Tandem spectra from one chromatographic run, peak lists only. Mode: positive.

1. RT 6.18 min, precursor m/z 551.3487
+++, >33%: 551.353. ++, 8-33%: 465.242. +, <8%: 466.245, 199.095, 127.038, 309.013, 287.147, 345.849, 142.068, 303.140, 246.105, 316.971, 426.211, 287.188.

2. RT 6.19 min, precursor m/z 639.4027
+++, >33%: 639.409. ++, 8-33%: 111.047, 110.031, 485.845. +, <8%: 145.107, 276.126, 577.089, 219.177, 507.297, 199.095, 295.098, 215.089, 276.860, 619.139.

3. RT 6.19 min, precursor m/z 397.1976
+++, >33%: 135.080, 107.087, 156.094, 119.087, 133.102. ++, 8-33%: 123.081, 55.931, 148.987, 153.903, 394.328, 160.088, 162.982, 182.859, 198.040.

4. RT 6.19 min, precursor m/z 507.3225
+++, >33%: 507.328. ++, 8-33%: 86.873, 243.119, 156.099, 227.127, 421.226, 245.098, 171.062, 196.910, 468.447, 127.033, 299.797, 499.571, 225.167.

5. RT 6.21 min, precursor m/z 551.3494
+++, >33%: 551.352. ++, 8-33%: 465.242, 186.090, 466.249. +, <8%: 303.137, 171.063, 127.038, 111.042, 425.214, 243.121, 215.089, 188.067, 287.138, 142.058.

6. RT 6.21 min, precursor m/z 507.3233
+++, >33%: 507.327. ++, 8-33%: 421.221, 171.063. +, <8%: 381.189, 422.229, 155.069, 435.225, 199.097, 127.043, 167.039, 488.005, 142.061, 305.169, 340.238.

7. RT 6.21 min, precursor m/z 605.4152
+++, >33%: 605.421. +, <8%: 147.120, 319.196, 541.748, 539.310, 602.962, 160.019, 286.177, 402.463, 407.856, 549.298, 509.437, 315.182, 419.180.

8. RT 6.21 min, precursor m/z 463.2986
+++, >33%: 463.297. ++, 8-33%: 49.946, 377.191, 219.071, 362.334, 111.042, 197.106, 425.783, 309.285, 133.097, 366.453, 352.039, 202.080. +, <8%: 159.951.

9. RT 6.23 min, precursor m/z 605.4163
+++, >33%: 605.425. ++, 8-33%: 315.190, 437.224. +, <8%: 443.748, 474.961, 426.260, 441.880, 492.925, 386.232, 420.420, 439.232, 428.379, 516.863, 128.953.

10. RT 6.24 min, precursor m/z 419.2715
+++, >33%: 366.163, 283.131, 239.158, 293.128, 321.994, 377.156, 142.130, 378.154, 223.152, 273.190, 149.026, 333.164, 214.919, 292.930.

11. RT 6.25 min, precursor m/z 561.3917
+++, >33%: 561.397. +, <8%: 393.215, 75.897, 556.220, 421.225, 261.112, 344.229, 559.807, 375.115, 393.189, 408.786, 559.398, 342.195, 399.678.

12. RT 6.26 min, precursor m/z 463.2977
+++, >33%: 463.304. ++, 8-33%: 199.090, 419.165, 365.141. +, <8%: 150.073, 315.194, 191.039, 379.231, 295.991, 143.064, 275.158, 325.288, 401.168, 460.301.

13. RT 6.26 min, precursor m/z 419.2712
+++, >33%: 419.277. ++, 8-33%: 293.127. +, <8%: 251.180, 408.359, 159.044, 270.974, 144.039, 364.175, 373.451, 99.048, 404.287, 345.257, 272.792, 107.047.

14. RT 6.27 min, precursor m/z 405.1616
+++, >33%: 133.062, 359.186, 242.125, 84.094, 133.077, 169.031, 383.156, 146.910, 105.067, 237.118, 204.991, 132.114, 133.068. ++, 8-33%: 255.202.

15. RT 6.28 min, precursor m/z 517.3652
+++, >33%: 517.369. +, <8%: 111.069, 264.889, 136.857, 105.000, 217.105, 405.340, 121.103, 298.114, 350.927, 189.930, 349.177, 396.866, 175.082.

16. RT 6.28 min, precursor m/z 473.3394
+++, >33%: 473.342. +, <8%: 142.080, 318.873, 197.982, 221.268, 419.055, 172.895, 384.310, 421.715, 413.503, 134.976, 387.199, 337.220, 408.448.

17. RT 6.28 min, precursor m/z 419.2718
+++, >33%: 287.138, 282.285, 290.931, 133.070, 176.090, 103.049, 293.137, 357.852, 110.954, 339.215, 295.176, 327.330, 416.512, 50.983.

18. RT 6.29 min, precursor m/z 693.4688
+++, >33%: 282.118, 344.791, 428.099, 509.105, 381.234, 368.368, 537.256, 390.197, 170.993, 356.922, 524.703, 571.114, 220.928, 408.878.

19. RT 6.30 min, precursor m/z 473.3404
+++, >33%: 473.346. +, <8%: 227.998, 455.039, 181.042, 204.854, 276.158, 211.131, 207.056, 240.199, 143.994, 257.059, 244.911, 428.898, 305.158.

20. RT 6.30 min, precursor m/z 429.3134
+++, >33%: 429.316. +, <8%: 164.977, 226.120, 342.117, 204.063, 363.776, 311.274, 319.118, 193.169, 282.190, 421.952, 167.863, 261.131, 332.812.

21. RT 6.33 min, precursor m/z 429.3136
+++, >33%: 429.317. ++, 8-33%: 233.154, 255.123, 426.688, 156.975, 313.053, 303.184, 236.132, 136.927, 311.285, 307.140. +, <8%: 242.893, 407.776, 158.087.

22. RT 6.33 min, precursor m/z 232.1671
+++, >33%: 232.169, 216.136, 202.122, 217.144, 147.114. ++, 8-33%: 192.992, 106.069, 173.126, 193.080, 177.959, 171.947, 162.091, 77.035, 117.078.

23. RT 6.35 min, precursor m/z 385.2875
+++, >33%: 385.292. ++, 8-33%: 343.211, 95.097, 220.097, 144.994, 191.990, 127.035, 192.100, 177.134, 233.102, 240.045, 317.715, 149.099, 150.070.

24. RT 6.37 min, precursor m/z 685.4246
+++, >33%: 685.434, 314.181. ++, 8-33%: 354.872, 197.123, 683.426, 351.259, 279.007, 659.050, 340.169, 584.548, 625.449, 289.155, 581.304, 332.819.

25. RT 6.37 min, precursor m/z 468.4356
+++, >33%: 311.295, 368.352. ++, 8-33%: 102.093, 312.299, 369.354, 328.321, 468.429. +, <8%: 370.354, 128.107, 313.302, 121.101, 123.119, 329.325, 61.960.

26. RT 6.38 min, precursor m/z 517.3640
+++, >33%: 517.368. ++, 8-33%: 354.767. +, <8%: 274.326, 455.991, 173.071, 256.100, 380.873, 125.095, 360.655, 362.835, 435.760, 340.180, 397.342, 402.177.

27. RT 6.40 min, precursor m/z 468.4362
+++, >33%: 311.294, 368.351, 312.298. ++, 8-33%: 102.092, 369.356, 313.298, 468.436. +, <8%: 123.120, 328.316, 329.323, 97.101, 103.097, 412.375, 124.982.

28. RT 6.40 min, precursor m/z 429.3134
+++, >33%: 429.318. ++, 8-33%: 324.237, 297.249, 136.923, 330.880, 338.171, 152.954, 172.111, 407.291, 262.152, 333.186, 427.404, 270.185, 129.058.

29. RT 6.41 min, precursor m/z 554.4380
+++, >33%: 340.321, 283.266, 284.263, 311.316, 341.321, 152.989, 389.243. ++, 8-33%: 97.099, 272.293, 133.988, 164.099, 97.065, 191.174, 402.133.

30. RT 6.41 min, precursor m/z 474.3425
+++, >33%: 474.347, 188.066. ++, 8-33%: 370.197, 412.986, 242.869, 297.119, 328.368, 256.227, 259.038, 450.880, 472.652, 207.764, 323.657, 399.404.

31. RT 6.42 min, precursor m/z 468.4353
+++, >33%: 311.293, 368.350. ++, 8-33%: 369.356, 312.298, 102.092, 468.433, 328.315, 329.316, 128.110, 167.896, 175.006. +, <8%: 313.295, 114.095, 400.760.

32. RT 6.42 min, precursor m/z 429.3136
+++, >33%: 429.318. ++, 8-33%: 407.273, 296.981, 213.152, 239.921, 373.151, 204.893, 340.234, 150.092, 332.227, 143.881, 122.062, 131.002, 313.845.

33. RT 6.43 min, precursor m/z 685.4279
+++, >33%: 685.429. ++, 8-33%: 648.064, 216.896, 156.076, 371.219, 385.165, 342.209, 482.258, 476.132, 135.107, 312.194, 403.211, 171.910, 366.811.

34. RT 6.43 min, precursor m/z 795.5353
+++, >33%: 795.540. ++, 8-33%: 669.138, 729.415, 309.205, 713.048, 655.707, 575.779, 372.175, 414.758. +, <8%: 339.141, 685.444, 686.429, 766.894, 504.087.

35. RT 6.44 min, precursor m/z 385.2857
+++, >33%: 385.289. ++, 8-33%: 137.058, 277.085, 119.089, 181.090, 270.869, 133.097, 208.117, 287.255, 305.224, 344.137, 89.042, 101.953, 162.903.

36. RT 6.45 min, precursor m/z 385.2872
+++, >33%: 385.291. ++, 8-33%: 167.057, 311.302, 145.169, 161.064, 274.267, 146.091, 321.118, 239.059, 119.083, 115.976, 309.209, 107.047, 208.114.

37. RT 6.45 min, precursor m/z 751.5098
+++, >33%: 751.516. +, <8%: 398.179, 439.244, 133.088, 674.566, 605.315, 604.106, 517.049, 140.066, 276.953, 335.030, 390.295, 415.363, 315.191.

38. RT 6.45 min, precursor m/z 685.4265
+++, >33%: 685.436. ++, 8-33%: 135.054, 341.223, 428.243, 301.979, 402.280, 440.194, 390.303, 647.421, 680.389, 133.086, 401.211, 312.859, 341.271.

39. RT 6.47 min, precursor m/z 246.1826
+++, >33%: 246.186, 230.153, 231.160. ++, 8-33%: 216.138, 214.127, 200.112, 215.132, 118.084, 181.013, 139.036, 187.101, 200.933, 201.115, 215.886.

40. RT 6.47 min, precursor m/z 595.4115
+++, >33%: 309.201, 310.206. ++, 8-33%: 204.902, 150.051, 273.131, 351.185, 139.069, 311.248, 385.169, 528.284, 159.105, 407.278, 107.962, 253.130.

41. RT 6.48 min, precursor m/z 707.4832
+++, >33%: 707.489. +, <8%: 705.427, 260.010, 442.542, 525.347, 549.542, 165.000, 349.181, 377.172, 205.073, 275.135, 428.215, 448.398, 562.490.

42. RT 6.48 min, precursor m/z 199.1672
+++, >33%: 169.077, 158.097, 167.075, 170.086, 98.975, 176.968, 140.948, 157.068. ++, 8-33%: 171.105, 141.067, 183.091.

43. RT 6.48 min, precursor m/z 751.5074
+++, >33%: 751.518. ++, 8-33%: 184.892, 252.874, 662.617, 309.209, 368.418, 375.180, 309.185, 407.122, 414.269, 324.718, 610.616, 214.121, 289.175.

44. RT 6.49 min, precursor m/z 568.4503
+++, >33%: 311.293, 368.350, 102.093. ++, 8-33%: 312.298, 369.351, 123.117, 394.362, 568.459, 128.109. +, <8%: 565.372, 124.121, 248.086, 229.889, 313.303.

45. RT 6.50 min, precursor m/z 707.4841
+++, >33%: 707.490. +, <8%: 546.703, 360.005, 380.212, 460.695, 537.458, 336.946, 537.929, 321.951, 324.918, 185.152, 355.104, 374.047, 395.162.

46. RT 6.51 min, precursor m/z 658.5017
+++, >33%: 133.089, 297.235, 177.104, 134.091, 330.174, 275.065, 495.247, 89.059, 127.042, 131.073, 175.080, 551.294, 221.138, 554.742.

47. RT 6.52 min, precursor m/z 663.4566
+++, >33%: 663.464. +, <8%: 439.200, 495.264, 440.213, 383.148, 439.252, 481.253, 251.043, 327.076, 496.257, 133.082, 554.503, 467.844, 182.061.

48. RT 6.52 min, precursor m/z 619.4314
+++, >33%: 619.436. +, <8%: 437.234, 579.736, 264.989, 374.382, 435.261, 570.101, 423.024, 402.783, 561.716, 309.202, 384.806, 582.423, 243.135.

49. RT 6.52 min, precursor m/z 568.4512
+++, >33%: 368.350, 311.295, 123.115, 369.355, 102.094. ++, 8-33%: 347.186, 191.137, 312.295, 520.282, 177.108, 467.336, 305.197, 315.078, 476.902.

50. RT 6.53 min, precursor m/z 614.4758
+++, >33%: 177.108, 163.002, 565.647, 347.828, 368.352, 182.013, 280.839, 612.387, 133.086, 269.080, 472.336, 86.064, 206.878, 335.081.

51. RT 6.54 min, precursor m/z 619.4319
+++, >33%: 619.441. +, <8%: 437.234, 328.340, 616.666, 431.950, 304.110, 450.385, 547.382, 184.892, 408.299, 467.336, 617.457, 327.039, 509.690.

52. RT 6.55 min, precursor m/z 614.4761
+++, >33%: 361.171, 154.094, 395.701, 437.241, 463.249, 281.202, 130.014, 243.111, 346.831, 481.211, 276.086, 360.330, 115.069, 582.313.

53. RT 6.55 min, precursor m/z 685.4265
+++, >33%: 685.429. ++, 8-33%: 619.452, 614.873, 195.091, 407.331, 626.830, 246.837, 350.276, 143.109, 325.166, 520.867, 427.235, 399.221, 566.789.

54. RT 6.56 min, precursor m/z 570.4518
+++, >33%: 133.082, 369.354, 368.355, 326.136, 177.108, 112.078, 339.263, 221.085, 178.103, 108.084, 128.103, 174.133, 420.107, 281.202.

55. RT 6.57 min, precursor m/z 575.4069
+++, >33%: 575.412. +, <8%: 393.207, 394.208, 129.058, 335.983, 349.186, 164.939, 345.376, 542.682, 302.886, 493.439, 270.202, 224.039, 256.871.

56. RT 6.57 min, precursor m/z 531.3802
+++, >33%: 531.385. +, <8%: 345.920, 155.823, 220.896, 156.918, 472.999, 277.696, 404.492, 517.376, 149.005, 311.864, 186.816, 490.190, 297.956.

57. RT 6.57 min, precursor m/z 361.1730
+++, >33%: 133.066, 189.131. ++, 8-33%: 211.097, 234.091, 105.076, 157.977, 132.953, 216.033, 298.207, 285.158, 315.191, 134.066, 149.022, 171.996.

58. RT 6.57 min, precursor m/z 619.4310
+++, >33%: 189.128, 361.178, 619.435, 468.241, 173.061, 164.934, 617.433, 185.889, 140.889, 133.059, 341.242. ++, 8-33%: 362.183, 403.812, 397.965.

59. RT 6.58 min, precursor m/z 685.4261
+++, >33%: 361.173, 303.153, 183.159, 253.083, 315.177, 683.447, 579.215, 603.315, 537.307, 138.947, 525.210, 506.218, 337.078, 544.115.

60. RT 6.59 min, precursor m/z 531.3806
+++, >33%: 531.385. +, <8%: 349.179, 350.181, 179.193, 372.053, 290.938, 437.270, 325.120, 511.277, 465.900, 344.987, 368.136, 527.269, 473.999.

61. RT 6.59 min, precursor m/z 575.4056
+++, >33%: 575.409. ++, 8-33%: 133.061, 266.147, 337.176, 285.108, 368.197, 276.857, 344.814, 573.415, 342.228, 312.131, 512.980, 361.192, 309.202.

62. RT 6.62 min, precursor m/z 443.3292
+++, >33%: 443.334. +, <8%: 179.983, 375.219, 289.148, 99.048, 163.144, 335.056, 168.139, 241.048, 143.035, 239.959, 279.799, 313.134, 157.083.

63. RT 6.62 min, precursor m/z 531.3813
+++, >33%: 531.386. ++, 8-33%: 355.990, 414.159, 277.086, 227.878, 197.011, 234.892, 311.298, 441.793, 249.178, 292.165, 218.109, 343.226, 251.164.

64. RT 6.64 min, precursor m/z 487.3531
+++, >33%: 487.354. ++, 8-33%: 365.147, 159.989, 212.087, 480.394, 404.831, 406.090, 192.006, 280.022, 305.155, 485.389, 163.002, 459.262, 314.216.

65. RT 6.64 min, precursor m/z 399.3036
+++, >33%: 399.307. ++, 8-33%: 219.133. +, <8%: 107.053, 184.110, 396.378, 113.981, 217.105, 395.819, 80.971, 317.690, 397.341, 257.126, 271.020, 175.122.

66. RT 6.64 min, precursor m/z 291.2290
+++, >33%: 179.109, 130.029, 145.078, 180.112. ++, 8-33%: 217.160, 161.089, 283.929, 216.126, 169.855, 271.200, 234.953, 95.050, 156.081, 178.158.

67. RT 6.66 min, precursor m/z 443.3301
+++, >33%: 443.334. ++, 8-33%: 216.106, 401.187, 100.933, 174.007, 371.319, 287.171, 215.822, 274.092, 357.140, 155.882, 303.073. +, <8%: 206.015, 346.338.

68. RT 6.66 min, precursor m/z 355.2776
+++, >33%: 355.280, 240.042. ++, 8-33%: 102.039, 160.958, 320.695, 98.042, 114.080, 175.077, 173.076, 210.123, 227.238, 268.150, 196.059, 353.224.

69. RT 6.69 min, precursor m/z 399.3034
+++, >33%: 399.306. ++, 8-33%: 171.021, 146.992, 179.081, 214.931, 227.073, 235.155, 204.945, 218.182, 347.142, 312.215, 231.055, 313.159, 145.092.

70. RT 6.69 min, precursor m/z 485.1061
+++, >33%: 210.016, 325.697, 255.113, 287.269, 369.117, 470.193, 155.031, 246.099, 134.064, 259.824, 406.162, 485.102, 347.272, 350.078.

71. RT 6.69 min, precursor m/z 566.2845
+++, >33%: 520.288. ++, 8-33%: 220.170, 521.291, 563.374, 522.289, 221.177, 161.124, 548.273, 522.344, 137.089, 518.970, 50.983, 261.208, 109.046.

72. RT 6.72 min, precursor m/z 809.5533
+++, >33%: 809.557. ++, 8-33%: 566.438, 299.879, 317.828, 104.896, 471.315, 311.976, 608.625, 787.396, 625.977, 385.188, 678.682, 413.738, 135.112.

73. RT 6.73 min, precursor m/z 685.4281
+++, >33%: 685.435. ++, 8-33%: 408.235, 379.212, 269.211, 136.113, 170.964, 359.186, 359.435, 502.606, 299.167, 301.215, 319.243. +, <8%: 135.121, 352.824.

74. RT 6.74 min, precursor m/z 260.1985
+++, >33%: 244.168, 260.200, 245.175. ++, 8-33%: 230.154, 118.065, 164.104, 169.062, 217.891, 229.947, 165.103, 228.891, 138.162, 64.897, 216.138.

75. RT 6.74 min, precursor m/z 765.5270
+++, >33%: 765.526. ++, 8-33%: 367.845, 675.720, 655.642, 172.077, 361.176, 220.990, 126.030, 524.166, 680.795, 538.382, 751.169, 309.209, 433.349.

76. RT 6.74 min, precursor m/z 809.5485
+++, >33%: 809.557. ++, 8-33%: 147.099, 252.143, 266.706, 805.099, 504.745, 537.404, 763.487, 148.112, 522.135, 506.795, 615.130, 379.173, 148.088.

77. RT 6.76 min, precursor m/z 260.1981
+++, >33%: 244.169, 260.200, 245.175. ++, 8-33%: 230.153, 246.178, 228.139, 229.144. +, <8%: 215.126, 203.129, 214.121, 188.106, 204.138, 235.117, 174.075.

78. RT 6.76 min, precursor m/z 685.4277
+++, >33%: 685.437. ++, 8-33%: 273.180, 520.123, 367.189, 655.489, 252.880, 416.131. +, <8%: 590.134, 589.197, 288.925, 474.125, 546.658, 242.075, 528.302.

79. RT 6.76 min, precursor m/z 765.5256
+++, >33%: 686.436, 558.542, 274.175, 763.521, 528.879, 551.284, 685.424, 249.159, 285.165, 660.344, 377.257, 397.929, 461.217, 759.769.

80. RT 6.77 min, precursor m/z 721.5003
+++, >33%: 721.504. ++, 8-33%: 685.440, 495.244. +, <8%: 506.876, 423.258, 636.700, 707.639, 371.155, 375.300, 197.971, 274.178, 374.333, 614.725, 713.980.

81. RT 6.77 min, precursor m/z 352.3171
+++, >33%: 238.043, 104.040, 275.118, 105.037, 232.267, 107.078, 109.102, 308.317. ++, 8-33%: 113.079, 237.115, 256.047, 159.122, 336.129, 194.197.

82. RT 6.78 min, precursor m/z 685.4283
+++, >33%: 685.435. ++, 8-33%: 135.082, 410.873, 184.895. +, <8%: 569.940, 370.952, 427.441, 299.842, 374.310, 265.868, 231.222, 361.158, 368.342, 420.870.

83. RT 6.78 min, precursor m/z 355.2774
+++, >33%: 238.046. ++, 8-33%: 240.034, 214.972, 257.056, 285.178, 97.897, 298.080, 181.079, 229.018, 99.060, 128.065, 284.295, 336.742, 204.077.

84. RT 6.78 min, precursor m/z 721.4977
+++, >33%: 721.503. ++, 8-33%: 685.438. +, <8%: 227.139, 244.120, 525.291, 331.235, 394.755, 151.966, 116.984, 596.213, 418.106, 291.230, 374.306, 685.498.

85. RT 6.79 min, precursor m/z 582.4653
+++, >33%: 368.350, 311.295. ++, 8-33%: 394.365, 102.091, 312.297, 369.353, 123.116, 582.462, 188.941, 110.098, 115.039, 580.350, 533.333, 270.048.

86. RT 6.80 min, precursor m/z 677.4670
+++, >33%: 607.381, 439.203, 327.936, 495.274, 374.976, 491.839, 259.115, 278.154, 184.165, 674.464, 383.156, 375.296, 493.584, 273.829.

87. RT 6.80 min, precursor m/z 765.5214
+++, >33%: 685.407, 765.520, 135.006, 226.085, 668.934, 409.237, 244.942, 130.093, 356.938, 372.172, 202.137, 651.998, 317.808, 438.781.

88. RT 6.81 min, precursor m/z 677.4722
+++, >33%: 677.478. +, <8%: 495.264, 383.137, 439.205, 481.267, 551.331, 440.201, 445.272, 232.092, 253.796, 606.414, 242.057, 155.066, 262.839.

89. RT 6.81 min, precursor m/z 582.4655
+++, >33%: 368.351, 311.295, 369.354. ++, 8-33%: 102.090, 312.289, 394.367, 128.107, 123.118, 328.325, 370.359, 446.272, 124.120, 301.136, 368.178.

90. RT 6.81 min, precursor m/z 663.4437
+++, >33%: 495.267, 551.327, 327.082, 383.139, 439.203, 496.270. ++, 8-33%: 552.335, 385.150, 607.384, 384.143, 553.327, 299.150, 309.668, 267.278.

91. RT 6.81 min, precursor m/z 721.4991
+++, >33%: 721.503, 685.429. ++, 8-33%: 175.148, 342.224, 301.143, 231.192, 368.348, 423.737, 153.980, 304.239, 470.876, 636.409, 698.451, 495.284.

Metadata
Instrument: maXis
This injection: dose: 10 µM; extract: methanol; run type: standard
Dataset: NIH Pharmacologically Active Library
Repository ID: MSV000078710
